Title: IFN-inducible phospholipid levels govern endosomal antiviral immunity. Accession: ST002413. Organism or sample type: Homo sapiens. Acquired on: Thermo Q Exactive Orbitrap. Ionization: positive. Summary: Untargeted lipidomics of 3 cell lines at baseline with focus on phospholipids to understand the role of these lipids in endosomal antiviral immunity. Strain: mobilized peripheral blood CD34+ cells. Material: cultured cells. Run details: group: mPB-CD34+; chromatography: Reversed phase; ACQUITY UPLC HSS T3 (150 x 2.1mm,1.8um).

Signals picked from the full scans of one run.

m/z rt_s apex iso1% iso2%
149.060 731 7.6e3 - -
243.178 731 6.5e3 - -
272.222 731 6.2e3 - -
145.142 732 8.0e3 - -
203.971 732 6.7e3 - -
894.848 733 4.8e4 56 16
169.180 733 1.2e4 - -
214.217 733 7.9e3 - -
176.164 733 7.6e3 - -
314.269 733 6.8e3 - -
183.196 733 6.3e3 - -
155.161 734 6.9e4 - -
169.177 734 2.8e4 - -
127.128 734 2.8e4 - -
920.864 734 2.8e4 78 -
266.259 734 1.1e4 - -
197.210 734 1.1e4 - -
271.235 734 7.8e3 - -
254.248 734 7.5e3 - -
235.169 734 7.2e3 - -
174.185 734 5.9e3 - -
946.878 734 1.4e4 68 -
417.336 734 6.2e3 - -
178.159 736 7.2e3 - -
263.237 736 6.9e3 - -
987.908 736 6.1e3 - -
155.148 737 6.2e4 - -
155.208 737 2.0e4 - -
908.863 738 7.7e4 55 17
934.879 738 3.6e4 73 -
155.134 738 1.6e4 - -
141.121 738 1.4e4 - -
155.172 738 8.6e3 - -
191.154 738 6.8e3 - -
960.894 739 1.7e4 70 -
854.583 739 1.5e4 - -
132.146 739 7.2e3 - -
127.131 739 7.1e3 - -
237.185 739 6.3e3 - -
166.123 739 6.0e3 - -
249.240 739 9.1e3 - -
220.033 739 7.9e3 - -
441.320 739 7.0e3 - -
242.211 739 5.9e3 - -
141.133 741 5.5e4 - -
922.879 741 4.1e4 67 22
155.101 741 1.9e4 - -
149.060 741 6.3e3 - -
199.169 741 5.9e3 - -
948.894 742 2.7e4 60 -
974.909 742 9.9e3 81 -
230.140 742 7.1e3 - -
178.159 742 6.7e3 - -
413.362 742 6.2e3 - -
140.126 743 1.4e4 - -
740.674 743 7.6e3 - -
292.876 743 6.6e3 - -
169.164 744 2.0e4 - -
197.211 744 9.6e3 - -
170.161 744 8.9e3 - -
194.154 744 7.5e3 - -
492.404 744 7.4e3 - -
218.190 744 6.8e3 - -
388.253 745 6.8e3 - -
368.292 745 6.2e3 - -
936.894 746 4.7e4 57 20
214.180 746 7.1e3 - -
962.910 746 2.3e4 62 -
155.100 746 1.7e4 - -
988.925 746 1.3e4 - -
1389.171 746 7.6e3 - -
170.148 748 8.2e3 - -
223.006 748 6.5e3 - -
950.911 749 3.1e4 61 -
127.119 749 1.8e4 - -
197.194 749 8.8e3 - -
400.350 749 7.5e3 - -
976.925 750 1.3e4 79 -
155.169 750 7.9e3 - -
220.028 750 7.2e3 - -
239.200 750 6.1e3 - -
141.134 751 4.4e4 - -
235.226 751 1.6e4 - -
155.136 751 8.1e3 - -
127.087 751 6.2e3 - -
141.151 753 7.5e3 - -
176.164 753 6.4e3 - -
496.899 753 9.5e3 - -
855.584 753 7.1e3 - -
153.102 753 6.0e3 - -
964.925 754 2.0e4 80 -
990.939 754 9.9e3 66 -
507.201 754 7.5e3 - -
262.238 754 6.9e3 - -
699.405 754 5.9e3 - -
155.100 755 1.7e4 - -
188.128 755 5.9e3 - -
182.173 756 6.5e3 - -
155.175 757 1.4e4 - -
141.157 757 1.3e4 - -
